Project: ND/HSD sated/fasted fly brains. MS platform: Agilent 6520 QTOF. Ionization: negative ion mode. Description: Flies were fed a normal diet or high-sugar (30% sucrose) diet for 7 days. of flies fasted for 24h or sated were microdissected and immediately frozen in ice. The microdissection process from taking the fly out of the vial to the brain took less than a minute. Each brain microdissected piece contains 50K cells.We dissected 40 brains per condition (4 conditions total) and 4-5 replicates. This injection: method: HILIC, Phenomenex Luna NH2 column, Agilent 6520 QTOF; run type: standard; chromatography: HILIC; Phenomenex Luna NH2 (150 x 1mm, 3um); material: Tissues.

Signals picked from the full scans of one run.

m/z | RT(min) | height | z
310.881 | 12.05 | 1.4e3 | -
328.893 | 12.05 | 1.3e3 | -
302.947 | 12.05 | 1.2e3 | -
238.959 | 12.05 | 1.2e3 | -
540.818 | 12.05 | 9.3e2 | -
450.973 | 12.05 | 9.2e2 | -
238.898 | 12.05 | 8.8e2 | -
594.783 | 12.05 | 7.7e2 | -
436.869 | 12.05 | 6.1e2 | -
230.925 | 12.07 | 1.6e3 | -
456.836 | 12.07 | 1.4e3 | -
143.107 | 12.07 | 1.3e3 | -
506.830 | 12.07 | 1.2e3 | -
434.944 | 12.07 | 1.1e3 | -
336.962 | 12.07 | 9.8e2 | -
338.923 | 12.07 | 8.8e2 | -
556.794 | 12.07 | 7.6e2 | -
528.804 | 12.07 | 7.2e2 | -
200.962 | 12.07 | 6.7e2 | -
546.827 | 12.07 | 6.2e2 | -
280.968 | 12.09 | 1.8e3 | -
434.857 | 12.09 | 1.3e3 | -
450.978 | 12.09 | 1.0e3 | -
458.833 | 12.09 | 8.3e2 | -
326.910 | 12.09 | 7.0e2 | -
512.830 | 12.10 | 9.5e2 | -
280.905 | 12.10 | 7.5e2 | -
235.181 | 12.10 | 6.6e2 | -
392.936 | 12.12 | 9.5e2 | -
416.850 | 12.12 | 9.3e2 | -
354.865 | 12.12 | 9.2e2 | -
450.833 | 12.12 | 8.7e2 | -
358.887 | 12.12 | 8.4e2 | -
206.965 | 12.12 | 8.3e2 | -
208.072 | 12.12 | 6.9e2 | -
578.781 | 12.12 | 6.6e2 | -
180.953 | 12.14 | 1.2e3 | -
376.906 | 12.14 | 1.1e3 | -
427.009 | 12.14 | 9.6e2 | -
534.813 | 12.14 | 8.3e2 | -
